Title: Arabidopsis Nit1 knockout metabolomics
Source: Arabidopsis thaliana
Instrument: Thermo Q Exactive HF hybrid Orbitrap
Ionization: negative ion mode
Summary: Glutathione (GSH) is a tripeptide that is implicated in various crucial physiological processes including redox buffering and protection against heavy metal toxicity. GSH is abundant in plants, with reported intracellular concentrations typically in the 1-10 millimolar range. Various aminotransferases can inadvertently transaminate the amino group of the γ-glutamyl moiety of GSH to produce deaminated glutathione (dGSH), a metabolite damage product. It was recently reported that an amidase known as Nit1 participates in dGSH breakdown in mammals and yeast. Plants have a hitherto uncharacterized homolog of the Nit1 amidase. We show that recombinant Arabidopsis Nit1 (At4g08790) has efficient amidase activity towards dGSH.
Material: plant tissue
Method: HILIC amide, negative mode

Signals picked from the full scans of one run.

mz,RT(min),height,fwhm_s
223.064,7.31,1.1e6,9
227.019,7.31,9.4e5,3
147.065,7.31,4.6e5,16
61.985,7.31,3.1e5,4
74.023,7.31,2.7e5,2
428.196,7.32,2.8e5,3
403.125,7.34,6.7e5,3
219.077,7.34,4.6e5,3
201.087,7.34,3.0e5,4
384.097,7.34,2.7e5,3
308.099,7.34,2.6e5,9
228.033,7.35,5.0e5,3
469.075,7.35,4.7e5,3
236.089,7.35,2.6e5,2
128.034,7.36,3.1e6,4
385.114,7.37,3.2e6,3
87.008,7.37,2.5e6,2
344.099,7.37,6.0e5,3
176.002,7.37,5.9e5,4
179.014,7.37,3.3e5,7
130.957,7.37,3.1e5,14
174.040,7.37,3.1e5,6
453.102,7.37,2.7e5,2
356.066,7.37,2.6e5,4
244.119,7.37,1.4e6,7
100.932,7.37,1.3e6,4
194.049,7.37,1.2e6,9
338.110,7.37,9.2e5,21
299.098,7.37,6.5e5,10
231.098,7.37,5.1e5,2
374.113,7.37,5.0e5,4
128.034,7.38,3.2e6,4
339.112,7.38,6.6e5,3
315.072,7.39,1.7e6,3
95.013,7.39,1.4e6,5
226.035,7.39,1.1e6,3
169.040,7.39,7.8e5,2
179.098,7.39,6.7e5,7
322.114,7.39,1.1e6,3
142.050,7.40,1.2e6,3
179.063,7.40,6.8e5,10
242.063,7.40,2.7e5,12
87.007,7.41,3.3e6,6
179.065,7.41,7.5e5,10
233.030,7.41,7.3e5,3
179.046,7.41,6.5e5,9
323.080,7.41,4.4e5,3
218.049,7.41,4.0e5,2
150.048,7.41,2.9e5,11
99.044,7.41,2.9e5,8
179.067,7.41,2.7e5,7
553.142,7.42,8.6e5,3
61.978,7.42,5.5e5,3
207.029,7.42,5.5e5,6
223.024,7.42,5.4e5,4
89.026,7.42,4.3e5,7
63.991,7.42,4.3e5,7
388.125,7.42,3.8e5,3
242.066,7.42,3.6e5,10
227.066,7.42,3.2e5,10
208.061,7.42,2.7e5,2
398.113,7.42,2.5e5,2
100.932,7.42,1.4e6,4
329.088,7.42,3.4e5,3
113.026,7.42,3.0e5,3
370.064,7.43,4.3e5,4
213.088,7.43,2.7e5,3
203.056,7.44,1.1e6,3
403.125,7.44,5.2e5,3
356.121,7.44,3.4e5,3
142.998,7.45,3.1e6,15
128.958,7.45,3.0e6,4
85.028,7.45,2.8e6,10
193.053,7.45,2.8e6,7
95.013,7.45,1.8e6,6
99.008,7.45,1.5e6,12
125.023,7.45,1.4e6,10
100.932,7.45,1.3e6,4
154.998,7.45,9.8e5,13
83.013,7.45,7.3e5,11
163.024,7.45,6.8e5,17
353.073,7.45,6.6e5,10
73.028,7.45,5.6e5,11
60.513,7.45,5.1e5,11
97.028,7.45,4.5e5,10
134.053,7.45,4.5e5,20
264.072,7.45,3.4e5,14
105.018,7.45,3.3e5,2
174.076,7.45,3.2e5,3
327.130,7.45,2.6e5,3
173.008,7.46,2.9e6,15
373.118,7.46,2.1e6,5
129.018,7.46,1.8e6,11
315.072,7.46,1.7e6,3
191.019,7.46,1.5e6,14
383.065,7.46,1.1e6,10
177.040,7.46,8.7e5,2
202.072,7.46,7.7e5,7
367.105,7.46,5.7e5,7
401.076,7.46,5.0e5,4
